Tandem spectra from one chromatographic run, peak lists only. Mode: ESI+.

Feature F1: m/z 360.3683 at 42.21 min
91.800   200, 343.134   999, 352.169   321

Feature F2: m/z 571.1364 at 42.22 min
133.084   116, 177.174   104, 199.155   93, 243.290   68, 265.240   78, 273.826   130, 309.281   75, 313.277   106, 317.754   64, 319.801   118, 341.948   311, 353.278   30, 357.336   123, 358.439   27, 363.754   190, 364.392   60, 385.898   92, 397.242   49, 407.790   52, 414.855   34, 428.088   40, 436.675   102, 450.452   231, 459.004   999, 527.143   165, 547.268   48, 549.114   148, 562.324   26

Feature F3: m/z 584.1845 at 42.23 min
133.129   83, 207.830   56, 221.142   124, 243.296   55, 265.300   56, 273.744   97, 295.727   54, 309.248   36, 332.773   26, 339.376   71, 353.386   26, 354.897   127, 376.887   133, 383.293   43, 397.363   32, 415.078   36, 442.844   27, 450.312   145, 450.965   126, 459.033   999, 460.081   44, 476.508   27, 489.481   34, 520.440   30, 539.955   68, 540.636   26, 562.088   68, 564.474   55

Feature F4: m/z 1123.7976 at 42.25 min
309.316   446, 310.302   217, 353.249   442, 357.338   362, 397.373   332, 441.320   527, 445.032   215, 529.231   355, 573.487   327, 617.369   316, 705.454   323, 709.842   445, 749.432   464, 753.527   233, 793.525   221, 797.548   270, 811.604   206, 815.535   308, 859.455   182, 885.720   248, 899.672   999, 904.070   272, 929.770   310, 973.430   332, 1035.607   277, 1079.828   314, 1101.480   631, 1104.041   213

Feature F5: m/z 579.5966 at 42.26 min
177.174   26, 221.220   21, 229.898   25, 251.850   41, 273.797   47, 313.314   27, 342.037   56, 357.278   33, 363.747   36, 385.999   73, 407.667   25, 429.990   25, 450.323   23, 459.084   269, 460.038   42, 527.194   64, 549.318   44, 561.141   41, 562.305   41, 563.137   34, 570.926   999, 571.606   540

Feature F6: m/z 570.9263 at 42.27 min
177.165   121, 199.223   59, 221.188   226, 229.761   157, 243.305   49, 251.728   93, 265.121   91, 273.844   174, 295.725   107, 309.260   34, 313.226   102, 319.853   82, 341.949   278, 353.313   52, 357.370   149, 363.758   150, 385.896   103, 408.385   28, 414.959   28, 419.384   39, 450.441   367, 458.961   999, 460.036   54, 489.319   28, 527.096   174, 547.463   40, 549.148   196, 562.454   40

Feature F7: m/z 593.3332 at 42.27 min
295.826   22, 459.091   127, 459.993   21, 575.467   23, 582.845   36, 584.140   999, 585.139   132

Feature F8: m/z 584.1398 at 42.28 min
177.054   87, 199.151   43, 221.252   133, 243.176   43, 251.776   165, 265.174   61, 273.863   111, 309.221   31, 317.752   41, 339.324   51, 353.221   41, 354.775   94, 355.657   28, 376.841   62, 383.439   67, 397.421   31, 398.155   21, 398.991   56, 406.243   23, 420.887   43, 436.814   26, 442.759   28, 450.546   267, 459.063   999, 520.381   23, 540.106   71, 562.238   109, 564.452   40

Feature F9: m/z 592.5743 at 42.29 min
177.160   21, 221.166   26, 229.859   29, 251.794   40, 309.361   35, 317.665   32, 354.988   26, 376.997   38, 378.243   22, 398.761   42, 450.170   34, 459.106   322, 459.973   36, 530.894   20, 540.270   49, 562.034   34, 562.936   22, 575.715   53, 581.672   72, 582.968   65, 584.027   999, 584.652   438

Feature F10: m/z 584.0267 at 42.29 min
133.112   74, 207.781   94, 221.218   160, 243.188   47, 265.259   70, 273.700   88, 295.878   62, 309.340   44, 317.978   35, 332.860   36, 353.383   33, 354.915   127, 376.849   77, 383.130   59, 399.009   44, 420.820   21, 441.303   20, 450.292   191, 451.045   72, 458.978   999, 460.019   21, 506.541   24, 539.830   85, 540.658   57, 561.951   49, 562.655   39, 564.371   34

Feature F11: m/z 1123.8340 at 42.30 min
265.268   786, 309.383   671, 313.345   809, 353.288   696, 357.318   999, 397.443   418, 441.305   547, 485.550   433, 529.427   768, 573.365   344, 574.523   232, 617.653   271, 621.224   376, 661.245   257, 665.529   265, 683.496   317, 749.644   518, 753.040   370, 793.611   549, 797.336   271, 841.234   642, 899.602   587, 903.689   420, 929.725   323, 1035.667   849, 1036.803   583, 1079.872   886, 1103.887   274

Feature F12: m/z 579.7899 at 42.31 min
177.197   24, 229.819   23, 251.868   25, 273.814   29, 313.242   24, 341.744   24, 357.370   27, 363.965   46, 385.940   55, 408.000   37, 450.457   25, 459.100   207, 459.908   30, 527.131   37, 561.162   41, 562.389   35, 570.968   999, 571.694   539

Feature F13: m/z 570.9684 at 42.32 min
177.146   125, 207.789   75, 221.154   148, 221.903   35, 229.778   163, 243.269   78, 251.729   194, 265.095   62, 295.839   122, 309.218   65, 313.379   112, 317.694   40, 319.782   89, 341.930   262, 357.212   144, 363.921   177, 385.773   74, 397.338   48, 407.735   36, 419.486   42, 450.342   293, 450.996   100, 459.009   999, 459.945   49, 527.122   190, 547.443   53, 548.838   88, 549.577   60

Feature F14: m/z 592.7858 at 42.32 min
251.777   33, 273.694   26, 295.809   38, 317.924   25, 376.980   45, 383.380   34, 399.018   31, 450.227   27, 459.066   236, 460.080   51, 540.247   31, 562.315   43, 575.536   45, 582.169   34, 583.337   57, 583.948   999, 584.559   472, 585.182   102

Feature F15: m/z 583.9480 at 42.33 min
177.210   72, 199.227   71, 221.198   159, 229.739   119, 243.195   51, 251.136   26, 251.808   161, 265.278   72, 287.342   29, 295.721   81, 309.350   29, 332.886   26, 353.196   48, 354.666   83, 355.408   25, 376.702   86, 383.246   46, 399.069   48, 414.895   45, 436.971   37, 450.540   273, 451.538   28, 458.939   999, 460.067   69, 469.719   30, 540.134   101, 562.104   119, 564.579   42

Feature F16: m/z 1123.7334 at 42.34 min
313.296   390, 353.294   999, 357.370   507, 395.164   191, 397.307   478, 441.465   366, 444.334   196, 529.385   577, 533.551   177, 573.265   250, 621.355   224, 683.563   230, 705.496   429, 709.150   187, 749.366   406, 753.445   232, 771.590   264, 793.604   227, 886.442   177, 899.685   448, 900.729   229, 929.364   215, 947.745   415, 973.615   199, 1035.823   410, 1079.934   445, 1080.752   192, 1104.916   240

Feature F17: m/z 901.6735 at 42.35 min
231.146   27, 249.091   197, 733.609   36, 869.708   423, 870.690   169, 883.641   999, 884.672   412, 899.976   22

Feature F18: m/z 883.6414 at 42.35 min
217.081   69, 231.084   122, 231.915   37, 249.042   999, 250.053   45, 337.349   296, 338.355   51, 339.372   28, 357.361   54, 449.459   137, 491.530   30, 529.312   685, 530.343   123, 571.478   52, 585.391   626, 586.483   124, 603.398   174, 604.253   63, 653.204   25, 804.829   88, 832.030   21, 865.773   32, 881.828   26

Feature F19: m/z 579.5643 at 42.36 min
221.185   24, 229.792   28, 251.825   44, 273.891   45, 295.773   37, 313.264   22, 317.749   28, 319.972   22, 341.914   51, 357.373   27, 363.734   39, 385.988   56, 407.840   34, 450.252   21, 459.077   239, 459.945   33, 527.242   49, 548.989   26, 560.978   32, 562.284   49, 563.339   26, 571.006   999, 571.653   460

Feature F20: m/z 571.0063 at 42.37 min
133.147   111, 177.209   116, 239.201   24, 243.150   80, 265.166   108, 283.192   30, 295.745   81, 309.237   50, 313.379   100, 317.814   26, 319.747   128, 341.868   345, 357.235   99, 358.416   25, 363.868   208, 385.962   156, 407.941   37, 419.392   35, 429.742   43, 450.505   277, 458.997   999, 496.032   24, 524.474   35, 527.235   241, 533.364   25, 547.505   68, 548.953   172, 549.610   38

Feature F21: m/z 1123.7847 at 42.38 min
265.289   380, 309.217   818, 313.386   676, 353.359   895, 357.229   724, 397.205   177, 441.357   397, 485.483   526, 529.381   549, 573.245   476, 574.462   190, 617.514   190, 661.589   422, 705.458   366, 728.445   195, 753.356   317, 859.851   262, 899.666   999, 900.705   275, 904.802   235, 948.879   298, 989.534   176, 991.950   272, 1035.727   485, 1036.752   313, 1079.754   746, 1080.953   513, 1105.736   296

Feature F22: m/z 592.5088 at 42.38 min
133.084   22, 177.227   20, 221.182   21, 229.756   20, 251.808   36, 273.840   33, 295.746   36, 309.328   22, 317.755   22, 339.407   23, 354.968   31, 377.084   33, 398.814   26, 420.984   26, 450.240   20, 458.822   178, 575.372   38, 576.128   25, 581.671   90, 582.877   46, 584.143   999, 585.143   82

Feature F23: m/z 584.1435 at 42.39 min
133.009   122, 177.212   129, 199.183   52, 221.242   198, 243.199   65, 252.299   37, 273.789   127, 309.288   45, 332.994   39, 339.162   42, 354.961   153, 377.036   91, 397.274   32, 399.089   47, 415.077   82, 420.739   73, 436.943   43, 442.793   38, 445.525   36, 450.259   268, 451.094   64, 458.813   999, 459.537   372, 469.337   35, 470.020   52, 540.041   151, 561.880   74, 564.565   59

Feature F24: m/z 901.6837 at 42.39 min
231.142   21, 249.077   195, 603.328   25, 733.717   28, 869.756   411, 870.668   163, 883.645   999, 884.667   418

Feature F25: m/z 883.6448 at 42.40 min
211.030   53, 216.991   77, 231.045   122, 249.148   999, 250.211   41, 339.330   66, 357.418   104, 358.289   27, 373.420   26, 491.385   40, 529.474   870, 530.483   111, 571.549   37, 585.452   660, 586.560   60, 601.857   29, 603.275   213, 604.355   64, 653.706   48, 804.682   99

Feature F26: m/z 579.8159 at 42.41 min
177.224   21, 221.238   23, 229.765   27, 251.758   28, 273.872   35, 295.888   28, 313.258   23, 341.973   46, 357.404   28, 363.975   56, 385.925   49, 408.074   30, 429.773   21, 450.664   22, 459.070   208, 460.021   34, 527.120   43, 549.315   29, 561.028   29, 562.315   29, 563.161   22, 570.935   999, 571.603   589

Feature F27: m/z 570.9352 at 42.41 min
177.096   130, 199.159   86, 221.218   227, 230.280   43, 239.264   50, 251.825   243, 265.176   131, 273.857   192, 309.312   54, 313.332   114, 320.009   275, 341.919   279, 357.351   122, 363.925   274, 385.838   195, 408.083   100, 414.934   41, 419.511   39, 436.718   57, 450.478   436, 451.455   54, 458.842   999, 459.448   332, 460.124   64, 505.191   39, 527.054   271, 547.290   68, 549.226   285

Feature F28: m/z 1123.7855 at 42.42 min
265.183   275, 309.258   473, 313.361   415, 353.246   308, 357.420   999, 397.374   532, 441.349   363, 485.318   467, 486.342   249, 529.486   646, 531.043   243, 532.423   231, 573.243   362, 617.568   410, 661.477   414, 705.211   750, 753.674   256, 815.411   330, 859.503   285, 899.696   861, 903.819   538, 947.883   247, 973.641   259, 1017.515   328, 1035.923   410, 1036.939   697, 1079.669   882, 1103.856   320

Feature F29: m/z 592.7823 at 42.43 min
273.809   38, 295.768   31, 377.027   21, 399.108   30, 459.123   199, 459.954   33, 540.193   23, 575.664   38, 581.903   45, 582.807   68, 584.172   999, 585.150   116

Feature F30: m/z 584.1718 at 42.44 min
207.763   99, 228.856   29, 229.760   138, 265.159   38, 273.781   127, 295.704   93, 309.205   36, 353.386   51, 355.300   39, 377.047   149, 383.186   42, 397.406   40, 398.757   48, 399.445   39, 414.785   41, 428.728   28, 437.032   36, 450.283   270, 451.012   75, 459.051   999, 460.006   116, 462.472   29, 469.924   64, 506.442   36, 529.317   30, 539.955   123, 561.958   89, 564.395   53

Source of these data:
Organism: Natrarchaeobius chitinivorans
Acquired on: LTQ XL
This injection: material: archaeal biomass lipid extract; setting: hypersaline lake isolate
Project: Lipidome of archaea From Hypersaline Lakes2
Accession: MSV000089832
